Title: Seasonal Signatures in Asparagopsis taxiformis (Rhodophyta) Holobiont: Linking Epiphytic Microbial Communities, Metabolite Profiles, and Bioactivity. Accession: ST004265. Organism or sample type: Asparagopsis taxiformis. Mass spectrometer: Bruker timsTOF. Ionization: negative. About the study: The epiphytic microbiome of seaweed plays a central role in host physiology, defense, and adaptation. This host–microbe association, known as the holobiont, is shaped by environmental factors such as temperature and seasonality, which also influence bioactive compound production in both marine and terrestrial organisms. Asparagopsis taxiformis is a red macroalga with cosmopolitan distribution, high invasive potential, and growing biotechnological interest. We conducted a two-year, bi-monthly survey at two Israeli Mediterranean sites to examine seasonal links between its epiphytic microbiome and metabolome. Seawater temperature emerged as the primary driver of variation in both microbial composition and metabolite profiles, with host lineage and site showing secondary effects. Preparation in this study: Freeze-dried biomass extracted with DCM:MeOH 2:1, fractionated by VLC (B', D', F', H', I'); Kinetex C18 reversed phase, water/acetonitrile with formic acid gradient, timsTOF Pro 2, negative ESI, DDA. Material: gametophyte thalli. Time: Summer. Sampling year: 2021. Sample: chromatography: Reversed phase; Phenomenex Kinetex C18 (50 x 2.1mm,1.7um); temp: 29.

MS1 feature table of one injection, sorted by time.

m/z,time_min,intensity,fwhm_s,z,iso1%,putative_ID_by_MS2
510.262,9.38,3.5e3,121,-,-,
445.239,9.41,3.0e4,48,-,-,
269.248,9.44,9.1e5,8,1,18,
467.286,9.44,4.4e4,57,1,37,
599.543,9.44,2.0e4,8,1,39,
743.639,9.44,5.3e3,9,1,58,
807.525,9.44,3.6e3,13,1,51,
407.265,9.47,1.4e5,62,-,-,
444.244,9.47,1.9e4,46,-,-,
282.280,9.47,6.4e3,15,-,-,
453.270,9.50,3.1e4,43,1,30,
479.373,9.50,1.5e4,6,-,-,
446.241,9.50,8.8e3,50,-,-,
323.259,9.50,8.4e3,13,-,-,
658.276,9.53,7.6e4,11,1,26,
672.292,9.53,5.1e4,11,1,26,
652.286,9.53,9.2e3,11,1,32,
488.256,9.53,5.8e3,11,1,25,
612.271,9.53,5.2e3,11,-,-,
648.247,9.53,4.5e3,11,-,-,
638.270,9.53,4.0e3,11,-,-,
242.176,9.56,5.6e4,13,-,-,C13H24NO3-
605.478,9.56,5.4e3,19,1,44,
158.127,9.56,3.5e3,9,-,-,
720.293,9.59,8.7e3,11,1,27,
328.285,9.59,6.9e3,13,-,-,
395.389,9.63,4.1e3,41,1,36,
157.123,9.66,3.3e4,13,-,-,
765.481,9.66,4.8e3,11,1,50,
295.264,9.69,8.5e4,11,1,19,
567.390,9.69,7.3e3,9,1,36,
832.322,9.72,8.8e3,135,-,-,
315.209,9.72,7.8e3,15,1,19,
223.028,9.72,5.6e3,8,-,-,
339.326,9.75,6.3e4,13,1,22,
369.300,9.78,9.8e3,9,-,-,
645.472,9.82,4.5e3,17,1,53,
658.276,9.85,1.4e5,11,1,27,
672.291,9.85,8.5e4,11,1,29,
488.256,9.85,1.6e4,11,1,26,
612.271,9.85,1.5e4,9,1,27,
359.159,9.85,1.2e4,11,1,25,
468.249,9.85,7.0e3,11,-,-,
448.243,9.85,6.9e3,11,1,31,
648.247,9.85,6.3e3,11,1,27,
528.268,9.85,4.1e3,9,-,-,
365.342,9.88,3.2e4,15,1,26,
999.623,9.88,4.3e3,11,1,59,
283.264,9.91,6.9e5,9,1,20,
613.558,9.91,1.8e4,9,1,42,
405.036,9.91,7.5e3,23,-,-,
391.020,9.91,6.9e3,23,-,-,
757.654,9.91,5.7e3,8,1,51,
305.003,9.91,3.7e3,19,-,-,
345.015,9.91,3.5e3,21,-,-,
516.287,9.94,2.0e4,19,1,30,
640.301,9.94,1.6e4,17,1,33,
496.281,9.94,8.2e3,19,1,30,
332.297,9.94,7.7e3,17,1,23,
818.306,9.94,6.6e3,127,1,34,
556.300,9.94,6.6e3,17,1,36,
686.307,9.97,2.7e5,17,1,30,
700.323,9.97,1.5e5,17,1,33,
476.275,9.97,8.8e3,17,1,32,
680.317,9.97,6.6e3,23,1,37,
397.332,10.04,6.0e3,11,1,24,
445.368,10.07,1.7e5,9,1,31,
949.607,10.07,6.2e3,13,1,57,
925.563,10.07,4.6e3,13,1,48,
935.593,10.07,3.5e3,11,-,-,
555.266,10.07,3.4e3,118,-,-,
214.835,10.10,4.3e3,143,-,-,
451.292,10.13,2.0e4,98,1,30,
119.035,10.13,1.8e4,13,-,-,
105.019,10.13,8.1e3,13,-,-,
453.395,10.13,7.6e3,11,1,27,
313.078,10.13,7.0e3,9,1,30,
326.270,10.13,3.8e3,9,-,-,
720.293,10.19,1.8e4,11,1,30,
328.285,10.19,1.2e4,11,-,-,
734.308,10.19,7.3e3,11,1,37,
392.311,10.19,3.4e3,87,-,-,
710.264,10.19,3.4e3,9,-,-,
405.286,10.22,1.2e4,59,1,31,
140.938,10.22,1.1e4,19,-,-,
138.940,10.22,1.0e4,19,-,-,
465.307,10.22,5.5e3,70,1,35,
456.273,10.22,4.8e3,6,-,-,
626.270,10.22,4.7e3,15,-,-,
124.924,10.26,4.0e4,11,-,-,
126.922,10.26,3.9e4,11,-,-,
441.262,10.26,8.6e3,70,-,-,
309.280,10.26,8.4e3,11,1,26,
389.309,10.32,2.8e5,81,1,27,
809.541,10.32,1.9e4,17,1,54,
795.526,10.32,1.2e4,15,1,50,
785.496,10.32,1.0e4,15,1,50,
889.462,10.32,4.9e3,11,1,39,
853.487,10.32,3.9e3,11,1,48,
851.487,10.32,3.5e3,11,1,44,
887.464,10.32,3.5e3,11,-,-,
375.293,10.35,1.1e5,77,1,28,
239.060,10.35,6.2e3,17,-,-,
407.353,10.35,3.5e3,8,-,-,
218.831,10.38,5.0e3,127,-,-,
655.421,10.41,2.2e4,8,1,38,
216.833,10.41,8.7e3,136,-,-,
297.280,10.44,3.0e4,9,1,22,
182.989,10.48,4.9e3,172,-,-,
727.410,10.48,3.7e3,38,1,38,
329.288,10.54,1.1e5,47,1,25,
668.317,10.54,3.6e4,11,1,29,
682.333,10.54,2.3e4,11,1,31,
759.525,10.54,1.6e4,11,1,47,
745.509,10.54,1.0e4,11,1,42,
735.481,10.54,8.9e3,11,1,38,
662.327,10.54,6.5e3,9,-,-,
975.625,10.54,4.5e3,11,1,46,
755.565,10.54,3.9e3,28,1,48,
598.274,10.54,3.6e3,23,-,-,
312.291,10.57,7.1e4,21,1,21,
815.587,10.57,3.4e4,25,1,54,
365.264,10.57,6.7e3,62,1,31,
570.509,10.57,5.5e3,11,1,42,
835.556,10.57,4.6e3,11,1,53,
606.486,10.57,4.5e3,13,1,43,
718.314,10.60,2.8e5,19,1,30,
704.298,10.60,1.6e5,19,1,30,
694.269,10.60,3.6e4,23,1,28,
801.572,10.60,2.4e4,25,1,47,
791.543,10.60,2.3e4,25,1,52,
423.027,10.60,1.5e4,19,1,9,
409.011,10.60,4.3e3,21,-,-,
720.296,10.63,1.2e4,9,1,31,
734.309,10.63,8.8e3,13,1,32,
328.285,10.63,7.4e3,13,-,-,
351.202,10.63,5.3e3,132,-,-,
710.264,10.63,5.1e3,31,-,-,
519.390,10.66,6.3e5,105,1,38,
617.481,10.66,8.8e4,88,1,50,
326.270,10.66,7.0e4,9,1,23,
785.668,10.66,3.0e4,73,1,64,
736.288,10.66,1.7e4,15,1,32,
344.280,10.66,1.6e4,15,1,29,
282.280,10.66,1.4e4,11,1,18,
726.259,10.66,9.3e3,13,1,31,
831.674,10.66,8.8e3,89,-,-,
750.303,10.66,5.6e3,17,1,42,
579.357,10.70,4.1e4,97,1,44,
112.985,10.70,3.0e4,106,-,-,
311.295,10.70,1.1e4,11,-,-,
532.138,10.70,7.5e3,8,-,-,
663.487,10.70,6.4e3,99,-,-,
740.639,10.70,5.4e3,45,-,-,
585.359,10.70,5.2e3,103,-,-,
671.488,10.70,4.5e3,11,1,43,
645.512,10.70,4.3e3,83,1,59,
409.310,10.70,4.2e3,8,-,-,
562.484,10.70,3.8e3,11,-,-,
598.460,10.70,3.4e3,11,-,-,
547.421,10.73,1.7e4,97,-,-,
732.293,10.73,1.0e4,9,1,28,
726.625,10.73,6.9e3,45,-,-,
550.385,10.73,4.7e3,91,-,-,
534.136,10.73,4.3e3,8,-,-,
785.541,10.76,2.4e4,11,1,46,
162.982,10.76,2.3e4,8,-,-,
761.496,10.76,1.7e4,13,1,44,
771.525,10.76,1.6e4,11,1,45,
534.302,10.76,7.4e3,9,-,-,
523.392,10.76,4.2e3,103,-,-,
729.624,10.79,7.3e3,62,-,-,
597.367,10.79,5.0e3,88,-,-,
614.536,10.79,4.2e3,11,-,-,
664.489,10.79,3.6e3,87,1,49,
473.385,10.82,5.7e5,77,1,38,
533.406,10.82,4.2e5,66,1,40,
677.549,10.82,3.8e5,54,1,50,
509.361,10.82,3.3e5,77,1,36,
641.572,10.82,1.2e5,58,1,49,
305.197,10.82,7.7e4,86,1,23,
449.294,10.82,7.5e4,106,1,36,
336.327,10.82,7.4e4,8,1,24,
593.373,10.82,4.1e4,66,1,44,
551.362,10.82,2.2e4,72,-,-,
619.483,10.82,2.0e4,84,1,34,
396.348,10.82,1.8e4,8,-,-,
653.458,10.82,1.8e4,66,1,52,
716.598,10.82,1.8e4,41,1,49,
611.329,10.82,9.5e3,68,1,51,
705.587,10.82,8.8e3,60,1,41,
569.328,10.82,8.7e3,66,1,39,
623.452,10.82,8.5e3,13,1,37,
723.496,10.82,7.5e3,53,1,49,
561.437,10.82,7.5e3,70,1,56,
821.645,10.82,7.1e3,61,1,68,
721.498,10.82,6.4e3,66,1,49,
172.958,10.82,5.4e3,15,-,-,
232.925,10.82,4.0e3,8,-,-,
727.627,10.82,3.8e3,48,-,-,
908.272,10.82,3.6e3,26,-,-,
701.593,10.85,4.9e5,60,1,54,
239.078,10.85,4.3e4,108,1,17,
587.339,10.85,3.8e4,74,1,40,
365.164,10.85,1.7e4,97,1,31,
680.619,10.85,1.3e4,40,1,43,
523.275,10.85,1.1e4,13,1,37,
417.340,10.85,8.3e3,96,1,30,
501.416,10.85,8.1e3,77,1,47,
932.316,10.85,7.7e3,36,1,39,
537.394,10.85,7.2e3,74,-,-,
529.462,10.85,7.2e3,40,1,38,
918.300,10.85,6.9e3,37,1,35,
693.489,10.85,6.1e3,26,-,-,
979.652,10.85,5.8e3,9,1,59,
533.352,10.89,6.8e4,66,1,42,
677.448,10.89,9.8e3,55,-,-,
717.535,10.89,6.6e3,31,1,43,
509.261,10.89,6.6e3,119,-,-,
730.627,10.89,4.5e3,53,-,-,
403.324,10.89,4.0e3,103,-,-,
239.094,10.89,3.6e3,68,-,-,
654.302,10.92,7.6e4,9,1,30,
484.305,10.92,4.7e4,7,1,28,
715.608,10.92,1.2e4,75,-,-,
549.383,10.92,1.1e4,91,-,-,
552.364,10.92,9.8e3,72,-,-,
581.357,10.92,7.5e3,96,1,37,
621.476,10.92,5.5e3,18,1,38,
359.015,10.92,3.9e3,13,-,-,
731.435,10.92,3.9e3,64,-,-,
679.449,10.92,3.8e3,60,1,44,
835.556,10.95,1.3e5,11,1,52,
821.541,10.95,8.8e4,11,1,51,
811.512,10.95,7.6e4,11,1,49,
775.535,10.95,8.8e3,11,1,45,
548.424,10.95,6.9e3,99,-,-,
703.520,10.95,6.1e3,36,1,47,
466.033,10.95,5.7e3,9,-,-,
452.018,10.95,5.7e3,9,-,-,
539.326,10.95,3.9e3,75,1,48,
228.833,10.95,3.9e3,141,-,-,
479.304,10.95,3.5e3,68,1,44,
648.311,10.98,2.9e4,9,1,30,
662.327,10.98,2.8e4,9,1,34,
668.318,10.98,2.3e4,9,1,32,
682.333,10.98,1.3e4,11,-,-,
288.778,10.98,4.1e3,44,-,-,
284.261,10.98,4.0e3,45,-,-,
915.597,11.01,1.1e5,7,1,61,
951.574,11.01,3.7e4,7,1,63,
961.603,11.01,2.2e4,7,1,55,
380.714,11.01,1.6e4,49,-,-,
241.074,11.01,9.9e3,74,1,17,
553.360,11.01,6.4e3,73,1,37,
678.450,11.01,6.4e3,55,-,-,
279.813,11.01,4.9e3,46,-,-,
189.874,11.01,3.9e3,44,-,-,
311.296,11.04,4.3e4,8,-,-,
116.928,11.04,6.2e3,41,-,-,
481.426,11.04,5.1e3,7,-,-,
425.363,11.04,3.8e3,14,-,-,
126.905,11.07,4.5e5,161,-,-,
689.580,11.07,1.2e5,85,1,30,
391.358,11.07,3.1e4,11,1,28,
187.877,11.07,1.0e4,45,-,-,
161.100,11.07,1.0e4,53,-,-,
997.429,11.07,5.4e3,13,1,48,
515.281,11.07,3.7e3,85,-,-,
487.268,11.07,3.6e3,62,-,-,
331.284,11.09,1.2e4,77,-,-,
973.384,11.09,6.2e3,11,1,44,
221.067,11.09,5.0e3,81,-,-,
100.934,11.09,4.8e3,40,-,-,
242.790,11.09,4.1e3,6,-,-,
403.324,11.09,4.0e3,103,-,-,
983.412,11.09,3.7e3,11,1,62,
337.311,11.12,1.4e4,7,1,22,
485.271,11.12,6.5e3,66,-,-,
722.421,11.12,4.5e3,31,1,45,
299.044,11.12,3.8e3,103,-,-,
687.577,11.14,6.1e5,88,1,51,
655.456,11.14,9.8e3,65,1,47,
564.344,11.14,5.8e3,6,-,-,
434.308,11.17,4.3e4,7,1,22,
623.452,11.17,1.4e4,9,1,33,
769.484,11.17,4.3e3,121,-,-,
343.020,11.17,4.0e3,7,-,-,
130.944,11.17,3.9e3,42,-,-,
353.342,11.19,2.6e4,12,1,29,
409.404,11.19,5.9e3,26,-,-,
832.676,11.21,5.7e3,88,-,-,
419.151,11.21,5.4e3,105,-,-,
708.406,11.24,7.9e3,26,1,42,
998.496,11.24,5.2e3,14,1,48,
282.280,11.26,1.2e5,9,1,20,
672.272,11.26,3.1e4,8,1,32,
708.249,11.26,4.7e3,11,-,-,
686.307,11.29,6.3e5,10,1,30,
700.323,11.29,3.1e5,10,1,32,
676.278,11.29,6.7e4,9,1,28,
516.287,11.29,2.7e4,10,1,22,
640.302,11.29,1.9e4,10,1,29,
476.275,11.29,1.1e4,10,1,27,
326.270,11.29,9.3e3,11,-,-,
496.281,11.29,9.3e3,10,1,34,
567.301,11.29,9.2e3,10,1,35,
405.037,11.29,6.8e3,9,-,-,
556.301,11.29,6.6e3,10,-,-,
680.317,11.29,6.6e3,10,1,35,
391.021,11.29,6.2e3,10,-,-,
379.358,11.29,4.9e3,15,-,-,
305.003,11.29,3.8e3,10,-,-,
298.239,11.35,3.9e3,7,-,-,
674.286,11.42,4.0e3,12,1,37,
720.293,11.45,6.8e3,10,1,37,
647.488,11.45,4.4e3,14,1,42,
376.855,11.51,5.8e3,14,1,29,
318.885,11.63,2.5e4,22,-,-,
411.256,11.65,5.9e3,16,1,34,
284.259,11.67,5.0e3,16,-,-,
124.966,11.67,4.1e3,14,-,-,
163.096,11.67,3.8e3,10,-,-,
178.945,11.69,2.1e4,20,-,-,
100.968,11.69,7.9e3,16,-,-,
123.969,11.69,6.3e3,13,-,-,
324.872,11.69,4.4e3,12,-,-,
122.969,11.71,1.2e5,14,-,-,
320.880,11.71,1.8e4,19,1,23,
382.842,11.71,1.7e4,14,1,25,
305.031,11.71,5.9e3,13,1,26,
160.934,11.71,4.9e3,17,-,-,
386.834,11.71,3.5e3,14,-,-,
180.941,11.73,1.6e4,16,-,-,
466.805,11.73,9.2e3,10,1,29,
242.903,11.73,9.0e3,11,-,-,
302.871,11.73,3.7e3,16,-,-,
300.874,11.76,1.2e4,18,-,-,
298.878,11.76,1.1e4,21,-,-,
319.884,11.76,5.6e3,21,-,-,
442.809,11.76,4.1e3,19,-,-,
690.282,11.80,1.1e4,24,1,32,
240.908,11.80,1.1e4,28,-,-,
380.847,11.80,3.8e3,27,-,-,
238.912,11.82,3.1e4,13,-,-,
236.916,11.84,4.6e4,10,-,-,
158.939,11.84,6.4e3,23,-,-,
376.855,11.84,6.3e3,9,1,23,
134.894,11.84,5.3e3,29,-,-,
237.915,11.86,6.5e3,11,-,-,
239.911,11.86,4.4e3,12,-,-,
176.949,11.89,6.7e3,31,-,-,
246.898,11.98,5.8e3,18,-,-,
475.178,12.00,3.5e3,10,-,-,
118.952,12.02,5.3e3,25,-,-,
286.890,12.02,4.3e3,26,-,-,
237.871,12.02,4.2e3,17,-,-,
392.855,12.02,3.6e3,29,-,-,
238.870,12.03,4.5e3,17,-,-,
240.871,12.05,7.0e3,17,-,-,
352.862,12.05,6.0e3,24,-,-,
234.872,12.05,4.0e3,16,-,-,
162.893,12.07,3.9e3,20,-,-,
188.939,12.20,2.4e4,48,-,-,
400.868,12.24,2.5e4,30,1,9,
440.860,12.24,1.0e4,30,-,-,
117.929,12.24,7.8e3,57,-,-,
347.886,12.24,4.6e3,24,-,-,
334.896,12.26,2.3e4,34,-,-,
228.932,12.26,1.8e4,45,-,-,
100.986,12.26,1.1e4,49,-,-,
612.796,12.26,5.2e3,25,-,-,
114.934,12.26,4.0e3,45,-,-,
206.950,12.30,1.4e4,48,-,-,
144.975,12.30,1.3e4,37,-,-,
506.832,12.30,6.2e3,30,-,-,
367.882,12.31,4.5e3,22,1,35,
416.841,12.31,3.6e3,38,-,-,
116.928,12.33,6.4e4,67,-,-,
294.903,12.33,1.5e4,39,-,-,
140.978,12.33,4.0e3,48,-,-,
312.914,12.35,1.1e4,38,-,-,
162.960,12.36,3.8e3,39,-,-,
141.017,12.42,4.4e3,123,-,-,
194.906,12.45,2.4e4,92,-,-,
195.906,12.45,4.8e3,85,-,-,
264.908,12.50,3.9e3,87,-,-,
272.883,12.54,4.1e3,85,-,-,
400.868,13.58,8.0e3,34,-,-,
440.860,13.63,3.5e3,30,-,-,
299.044,13.67,4.8e3,14,-,-,
144.965,13.69,4.6e3,9,-,-,
261.060,13.71,1.1e4,11,1,19,
407.016,13.71,4.0e3,10,-,-,
239.078,13.73,5.3e4,11,1,16,
221.067,13.73,7.9e3,11,1,17,
301.052,13.73,6.5e3,10,-,-,
293.176,13.76,5.6e4,6,1,20,
236.105,13.76,1.5e4,6,1,14,
221.155,13.76,9.9e3,6,-,-,
